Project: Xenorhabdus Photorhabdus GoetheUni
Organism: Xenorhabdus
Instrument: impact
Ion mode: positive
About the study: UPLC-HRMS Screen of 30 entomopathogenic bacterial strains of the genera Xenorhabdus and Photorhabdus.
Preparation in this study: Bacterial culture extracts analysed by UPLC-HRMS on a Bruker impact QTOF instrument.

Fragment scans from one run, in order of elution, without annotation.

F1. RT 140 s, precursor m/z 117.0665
m/z:
113.038; 115.053
RelativeIntensity:
4; 100

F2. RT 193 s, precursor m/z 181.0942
m/z:
97.966; 98.058; 100.940; 112.111; 114.090; 115.051; 125.070; 126.070; 127.076; 128.057; 153.065; 153.101; 160.077; 181.097
RelativeIntensity:
25; 13; 4; 5; 6; 12; 100; 6; 4; 4; 5; 16; 5; 76

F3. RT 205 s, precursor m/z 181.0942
m/z:
97.074; 97.967; 98.057; 125.070; 126.072; 135.091; 153.100; 181.097
RelativeIntensity:
5; 9; 7; 100; 5; 5; 7; 91

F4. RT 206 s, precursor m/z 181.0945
m/z:
97.967; 98.058; 125.070; 126.073; 153.101; 181.097
RelativeIntensity:
5; 10; 100; 8; 12; 95

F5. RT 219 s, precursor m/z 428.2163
m/z:
101.069; 104.051; 183.149; 199.108; 217.117; 218.119; 269.106; 296.160; 302.146; 314.171; 314.834; 315.170; 316.144; 324.656; 356.181; 363.176; 366.174; 380.171; 380.674; 381.174; 397.162; 419.721; 422.214; 422.881; 423.216; 428.217
RelativeIntensity:
8; 4; 4; 6; 42; 4; 9; 14; 6; 31; 6; 6; 5; 10; 11; 5; 9; 68; 20; 7; 7; 6; 100; 34; 14; 11

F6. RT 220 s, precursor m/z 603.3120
m/z:
101.068; 110.068; 130.048; 131.116; 136.073; 147.076; 169.134; 185.077; 197.128; 227.069; 227.110; 244.129; 261.121; 266.127; 314.167; 331.157; 407.196; 441.302; 442.298; 457.240; 504.245; 505.250; 603.313
RelativeIntensity:
5; 7; 5; 5; 5; 12; 20; 8; 24; 4; 5; 100; 5; 5; 10; 4; 11; 4; 4; 4; 4; 4; 63

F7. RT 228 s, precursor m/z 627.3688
m/z:
126.053; 129.100; 169.133; 183.150; 197.128; 199.106; 211.144; 217.117; 218.122; 268.167; 292.203; 294.181; 298.176; 300.159; 310.212; 312.190; 314.169; 318.166; 319.168; 366.237; 367.235; 383.266; 393.249; 411.260; 412.264; 528.301; 529.303; 627.372
RelativeIntensity:
4; 5; 22; 13; 39; 8; 24; 67; 7; 6; 10; 12; 5; 6; 15; 43; 11; 43; 14; 4; 4; 16; 16; 61; 16; 11; 5; 100

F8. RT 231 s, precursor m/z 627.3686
m/z:
169.133; 171.113; 173.128; 183.150; 197.128; 199.108; 211.144; 215.138; 217.118; 218.122; 244.131; 292.200; 294.180; 300.156; 310.211; 312.193; 313.192; 314.172; 318.165; 319.168; 367.234; 383.264; 393.247; 411.260; 412.263; 528.303; 529.302; 627.371
RelativeIntensity:
23; 5; 5; 15; 55; 11; 32; 6; 69; 7; 5; 9; 9; 4; 21; 46; 8; 13; 43; 5; 7; 9; 15; 69; 16; 15; 8; 100

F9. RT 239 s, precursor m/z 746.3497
m/z:
129.102; 147.111; 167.082; 195.078; 217.133; 218.137; 226.155; 244.165; 245.168; 259.075; 292.128; 328.132; 356.128; 411.201; 475.200; 488.286; 489.288; 503.196; 682.356; 683.358; 684.362; 746.354
RelativeIntensity:
6; 9; 4; 4; 46; 6; 13; 68; 6; 12; 4; 4; 7; 3; 8; 10; 4; 4; 37; 14; 3; 100

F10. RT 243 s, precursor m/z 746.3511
m/z:
129.101; 147.111; 167.081; 195.076; 217.133; 218.136; 226.154; 244.165; 245.129; 245.168; 259.075; 292.130; 328.134; 356.127; 411.202; 475.200; 488.287; 489.289; 503.197; 682.355; 683.359; 746.354
RelativeIntensity:
5; 7; 4; 4; 42; 4; 12; 64; 4; 8; 13; 4; 5; 7; 4; 8; 7; 3; 3; 36; 14; 100

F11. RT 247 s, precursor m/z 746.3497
m/z:
129.101; 147.112; 167.082; 195.076; 217.133; 218.137; 226.154; 244.165; 245.128; 245.168; 259.075; 284.123; 292.129; 356.127; 411.203; 475.199; 488.286; 489.290; 503.193; 682.355; 683.360; 684.361; 742.396; 746.354
RelativeIntensity:
5; 5; 3; 3; 27; 4; 11; 58; 4; 8; 9; 3; 4; 5; 3; 6; 10; 2; 2; 33; 10; 3; 3; 100

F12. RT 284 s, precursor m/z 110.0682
m/z:
97.931; 107.076
RelativeIntensity:
95; 100

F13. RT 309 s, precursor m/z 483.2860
m/z:
183.149; 211.144; 215.139; 216.142; 308.197; 316.186; 417.739; 474.282; 474.782; 483.288
RelativeIntensity:
9; 12; 100; 10; 6; 8; 7; 10; 5; 6

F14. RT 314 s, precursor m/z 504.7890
m/z:
213.087; 226.119; 230.113; 231.116; 468.246
RelativeIntensity:
7; 5; 100; 9; 6

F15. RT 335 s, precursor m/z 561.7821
m/z:
120.064; 136.074; 171.149; 199.144; 217.134; 227.102; 230.113; 231.116; 235.144; 236.147; 245.129; 263.139; 337.223; 346.161; 360.191; 365.218; 405.213; 419.727; 430.718; 431.219; 431.721; 455.738; 456.237; 464.744; 512.249; 550.792; 551.296; 561.784
RelativeIntensity:
10; 34; 9; 10; 20; 8; 100; 10; 46; 6; 15; 32; 11; 20; 17; 11; 5; 7; 68; 33; 10; 15; 6; 6; 6; 8; 6; 20

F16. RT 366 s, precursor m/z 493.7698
m/z:
116.069; 117.072; 136.074; 155.080; 183.149; 215.137; 217.132; 229.155; 230.113; 235.144; 245.127; 263.139; 337.224; 362.704; 365.219; 379.696; 399.201; 422.243; 480.281
RelativeIntensity:
100; 6; 17; 5; 7; 4; 7; 17; 4; 16; 8; 16; 13; 6; 12; 6; 10; 5; 7

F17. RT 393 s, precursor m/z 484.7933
m/z:
116.071; 120.079; 132.101; 197.128; 199.106; 215.137; 217.132; 229.155; 230.159; 244.131; 279.171; 296.197; 297.186; 297.689; 298.178; 326.208; 342.181; 345.713; 346.216; 376.221; 395.268; 397.245; 398.244; 419.248; 468.320; 473.274; 474.280; 484.791
RelativeIntensity:
11; 12; 76; 8; 9; 17; 10; 27; 7; 8; 21; 7; 100; 31; 13; 9; 18; 79; 32; 12; 7; 33; 8; 9; 7; 31; 7; 8

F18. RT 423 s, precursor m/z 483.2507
m/z:
109.075; 114.088; 115.086; 116.068; 124.076; 130.048; 133.085; 136.077; 144.079; 157.082; 159.105; 177.110; 183.149; 184.170; 211.142; 215.137; 217.132; 229.156; 235.108; 295.197; 301.114; 352.214; 353.230; 418.185; 424.737; 441.298; 470.257; 479.218
RelativeIntensity:
67; 44; 42; 42; 41; 40; 100; 40; 84; 37; 52; 50; 58; 44; 39; 59; 57; 85; 37; 52; 58; 36; 63; 43; 44; 86; 37; 47

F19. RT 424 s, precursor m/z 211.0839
m/z:
115.053; 139.053; 140.049; 142.064; 166.064; 167.060; 168.067; 169.076; 170.079; 185.069; 192.068; 193.076; 194.080; 211.086
RelativeIntensity:
23; 6; 9; 5; 4; 26; 16; 100; 13; 5; 12; 74; 7; 96

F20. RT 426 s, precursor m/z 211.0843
m/z:
114.090; 115.053; 140.048; 142.063; 153.065; 154.072; 166.065; 167.060; 168.069; 169.076; 170.080; 185.072; 192.067; 193.075; 194.079; 211.086
RelativeIntensity:
6; 17; 21; 5; 4; 6; 4; 17; 12; 87; 9; 4; 5; 59; 6; 100

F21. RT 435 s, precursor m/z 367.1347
m/z:
155.069; 156.072; 195.062; 196.066; 281.099; 282.103; 367.136
RelativeIntensity:
2; 1; 20; 1; 32; 3; 100

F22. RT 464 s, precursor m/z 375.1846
m/z:
144.080; 145.083; 232.112; 233.115; 375.186
RelativeIntensity:
100; 10; 29; 5; 6

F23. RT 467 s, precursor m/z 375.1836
m/z:
144.080; 145.083; 232.112; 233.116; 375.184
RelativeIntensity:
100; 9; 33; 5; 12

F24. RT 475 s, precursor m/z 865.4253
m/z:
100.110; 159.091; 160.095; 199.180; 201.161; 203.140; 227.174; 229.154; 249.072; 270.123; 288.134; 302.067; 328.223; 336.083; 397.226; 419.122; 431.288; 437.129; 459.211; 477.218; 518.191; 536.197; 546.222; 635.299; 663.300; 762.367; 763.368; 865.431
RelativeIntensity:
18; 67; 15; 18; 22; 16; 25; 73; 21; 21; 39; 19; 42; 19; 14; 24; 23; 23; 15; 19; 16; 28; 17; 17; 54; 43; 21; 100

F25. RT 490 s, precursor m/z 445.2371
m/z:
144.080; 145.082; 159.092; 302.165; 303.168; 445.238
RelativeIntensity:
100; 11; 40; 50; 10; 64

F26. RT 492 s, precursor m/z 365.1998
m/z:
103.052; 104.076; 105.068; 106.071; 106.101; 107.048; 114.035; 118.072; 120.081; 135.054; 135.089; 144.081; 158.057; 158.909; 159.964; 161.018; 164.920; 195.059; 210.018; 220.133; 226.158; 227.156; 281.100; 297.102; 306.121; 308.164; 353.893; 365.199
RelativeIntensity:
9; 7; 100; 18; 6; 6; 6; 6; 6; 6; 6; 28; 7; 6; 6; 8; 8; 8; 7; 7; 9; 6; 8; 6; 7; 6; 7; 50

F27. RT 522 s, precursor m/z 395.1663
m/z:
97.062; 107.967; 129.101; 143.072; 144.079; 149.021; 153.064; 155.070; 158.964; 195.063; 196.067; 223.093; 281.100; 282.107; 282.238; 300.127; 309.129; 310.138; 391.235; 392.180; 395.167
RelativeIntensity:
1; 1; 1; 1; 3; 1; 1; 1; 1; 9; 1; 13; 10; 2; 1; 1; 17; 2; 1; 1; 100

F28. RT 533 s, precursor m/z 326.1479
m/z:
140.048; 167.060; 168.064; 185.071; 195.055; 212.082; 213.066; 280.145; 281.149; 326.149
RelativeIntensity:
6; 100; 12; 40; 23; 7; 11; 70; 14; 9

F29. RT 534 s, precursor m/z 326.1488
m/z:
140.047; 167.060; 168.064; 185.071; 195.055; 212.084; 213.067; 280.144; 281.147; 326.149
RelativeIntensity:
8; 100; 12; 35; 16; 4; 17; 60; 14; 14

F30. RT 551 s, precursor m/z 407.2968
m/z:
105.030; 105.068; 116.000; 137.069; 144.079; 145.083; 179.089; 180.069; 182.904; 183.183; 192.076; 211.221; 215.064; 239.173; 244.132; 247.223; 264.233; 296.255; 322.007; 329.267; 347.268; 348.270; 375.277; 389.287; 390.270; 393.238; 403.206; 407.300
RelativeIntensity:
14; 18; 24; 28; 38; 16; 45; 20; 17; 17; 15; 21; 36; 16; 17; 15; 15; 40; 15; 16; 21; 24; 28; 41; 47; 27; 22; 100

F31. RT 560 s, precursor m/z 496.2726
m/z:
144.080; 145.083; 353.201; 354.204; 496.274
RelativeIntensity:
37; 7; 100; 22; 66

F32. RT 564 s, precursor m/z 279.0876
m/z:
95.058; 100.020; 103.052; 105.068; 106.070; 114.036; 120.043; 133.063; 135.079; 161.072; 165.048; 173.071; 178.031; 183.060; 190.033; 192.027; 192.092; 201.046; 275.156
RelativeIntensity:
8; 7; 8; 100; 5; 10; 20; 8; 4; 4; 5; 8; 14; 7; 43; 4; 7; 5; 4

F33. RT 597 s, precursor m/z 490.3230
m/z:
120.966; 154.083; 185.079; 278.171; 325.274; 345.249; 390.271; 391.257; 392.260; 441.352; 445.229; 490.325
RelativeIntensity:
2; 2; 1; 6; 2; 2; 1; 26; 6; 2; 1; 100

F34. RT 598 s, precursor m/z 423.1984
m/z:
98.067; 107.965; 109.025; 115.075; 116.076; 132.986; 137.057; 138.059; 149.023; 150.024; 184.103; 184.889; 190.130; 195.063; 223.094; 224.096; 251.126; 252.128; 287.150; 309.131; 310.134; 312.289; 313.296; 337.162; 338.162; 357.147; 421.198; 423.199
RelativeIntensity:
2; 2; 3; 2; 1; 2; 1; 1; 8; 2; 2; 4; 1; 5; 20; 2; 4; 2; 2; 22; 3; 11; 4; 9; 4; 3; 2; 100

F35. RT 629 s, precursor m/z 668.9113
m/z:
140.106; 141.110; 168.102; 169.104; 197.127; 211.141; 215.139; 239.139; 240.140; 286.173; 310.211; 338.208; 339.211; 371.159; 372.165; 451.292; 452.288
RelativeIntensity:
31; 6; 100; 11; 4; 12; 7; 92; 8; 6; 27; 39; 11; 7; 4; 15; 7

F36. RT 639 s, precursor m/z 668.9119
m/z:
140.106; 168.101; 169.104; 239.138; 240.142; 310.212; 311.216; 338.207; 339.210; 451.292; 452.291; 500.319; 504.342; 657.923; 658.425; 658.926; 659.423; 668.917
RelativeIntensity:
31; 61; 6; 100; 15; 40; 9; 100; 23; 33; 10; 4; 6; 28; 23; 5; 6; 32

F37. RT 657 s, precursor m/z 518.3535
m/z:
154.082; 306.203; 307.205; 373.281; 419.287; 420.291; 469.382; 518.356
RelativeIntensity:
2; 7; 1; 3; 29; 7; 1; 100

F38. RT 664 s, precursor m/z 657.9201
m/z:
124.079; 140.105; 143.080; 159.103; 168.101; 177.111; 211.141; 221.139; 239.139; 240.139; 310.210; 324.224; 338.208; 339.205; 354.294; 367.273; 409.274; 430.905; 441.303; 451.295; 470.306; 485.232; 503.237; 530.855; 564.367; 622.392; 622.906; 657.925
RelativeIntensity:
6; 29; 9; 6; 49; 6; 9; 11; 100; 12; 40; 8; 89; 8; 6; 7; 6; 6; 6; 31; 6; 6; 7; 6; 6; 8; 8; 35

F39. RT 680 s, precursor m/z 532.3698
m/z:
144.080; 154.083; 164.064; 184.891; 231.166; 299.239; 306.204; 320.220; 321.222; 373.279; 387.299; 389.293; 390.299; 419.286; 420.289; 432.312; 433.302; 434.307; 483.398; 511.395; 532.371
RelativeIntensity:
2; 3; 1; 1; 1; 1; 2; 5; 1; 1; 3; 3; 1; 7; 2; 1; 22; 6; 3; 1; 100

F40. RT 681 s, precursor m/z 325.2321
m/z:
97.064; 100.024; 107.057; 109.099; 111.078; 114.091; 122.102; 125.094; 129.101; 131.001; 132.097; 140.026; 156.176; 162.134; 178.033; 182.087; 182.160; 187.222; 212.198; 214.053; 226.216; 233.902; 273.129; 282.284; 283.283; 285.239; 322.331; 325.232
RelativeIntensity:
18; 19; 18; 18; 21; 38; 24; 29; 33; 17; 22; 26; 24; 18; 20; 27; 17; 17; 23; 20; 16; 17; 22; 16; 27; 21; 16; 100

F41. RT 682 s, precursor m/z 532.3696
m/z:
154.083; 306.203; 320.220; 373.282; 387.298; 419.288; 420.291; 433.303; 434.307; 483.396; 532.371
RelativeIntensity:
2; 4; 2; 2; 1; 15; 4; 10; 3; 1; 100

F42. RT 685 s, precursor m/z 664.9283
m/z:
140.106; 168.102; 215.140; 239.138; 240.141; 286.176; 310.212; 338.207; 339.211; 419.285; 451.292; 532.371; 533.375; 534.378
RelativeIntensity:
19; 34; 4; 43; 5; 8; 16; 28; 7; 8; 6; 100; 30; 5

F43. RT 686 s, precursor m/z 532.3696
m/z:
154.082; 306.204; 373.281; 419.287; 420.289; 421.293; 483.396; 532.371
RelativeIntensity:
2; 5; 2; 21; 5; 1; 2; 100

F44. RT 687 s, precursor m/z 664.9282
m/z:
135.002; 140.106; 158.965; 168.102; 185.128; 226.952; 239.139; 240.143; 243.942; 265.965; 286.176; 288.919; 310.211; 338.206; 339.209; 340.211; 451.289; 452.293; 453.284; 456.278; 532.373; 533.377; 533.444; 534.377; 564.378; 565.378; 629.416; 664.930
RelativeIntensity:
5; 29; 7; 71; 7; 15; 77; 18; 8; 6; 8; 5; 38; 75; 12; 6; 37; 10; 5; 5; 100; 30; 5; 8; 6; 7; 7; 35

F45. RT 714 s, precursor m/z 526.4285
m/z:
133.085; 134.088; 177.112; 239.147; 283.177; 327.201; 328.204; 526.432
RelativeIntensity:
69; 4; 27; 4; 5; 100; 13; 9

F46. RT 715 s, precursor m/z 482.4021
m/z:
133.085; 134.089; 177.112; 195.121; 239.150; 283.174; 284.176
RelativeIntensity:
71; 6; 32; 8; 7; 100; 14

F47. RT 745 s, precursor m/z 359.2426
m/z:
95.083; 97.098; 109.099; 130.962; 137.131; 146.971; 148.975; 150.968; 150.988; 152.981; 155.069; 158.997; 164.985; 166.983; 176.983; 183.046; 185.007; 191.000; 208.994; 210.990; 239.020; 241.021; 243.016; 311.171; 313.170; 313.273; 314.173; 355.283
RelativeIntensity:
18; 21; 50; 21; 23; 39; 37; 25; 69; 26; 21; 22; 29; 35; 29; 20; 20; 20; 76; 24; 20; 100; 40; 20; 27; 50; 29; 21

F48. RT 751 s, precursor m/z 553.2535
m/z:
119.084; 120.087; 121.092; 129.053; 133.063; 134.068; 135.078; 158.964; 263.127; 264.130; 419.179; 532.277; 533.278; 553.256
RelativeIntensity:
36; 15; 3; 2; 6; 3; 2; 2; 5; 4; 3; 2; 1; 100

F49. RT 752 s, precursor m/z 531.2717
m/z:
119.084; 120.087; 129.985; 133.064; 135.079; 263.127
RelativeIntensity:
100; 6; 5; 12; 4; 13

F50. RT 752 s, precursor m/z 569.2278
m/z:
107.967; 111.114; 129.054; 129.984; 133.085; 147.063; 158.961; 177.112; 180.100; 195.123; 197.222; 222.904; 226.952; 261.126; 264.268; 295.942; 301.209; 313.270; 327.007; 353.261; 362.929; 425.256; 444.163; 469.312; 477.173; 479.169; 501.465; 569.229
RelativeIntensity:
16; 11; 12; 23; 56; 10; 12; 46; 11; 10; 11; 11; 78; 11; 15; 10; 38; 14; 11; 10; 17; 10; 14; 11; 29; 25; 12; 100

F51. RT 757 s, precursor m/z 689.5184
m/z:
239.236; 313.274; 353.266; 354.269; 355.272; 356.274; 359.244; 359.745; 360.242; 524.382; 524.884; 525.382
RelativeIntensity:
8; 8; 64; 100; 58; 8; 29; 12; 13; 7; 6; 5
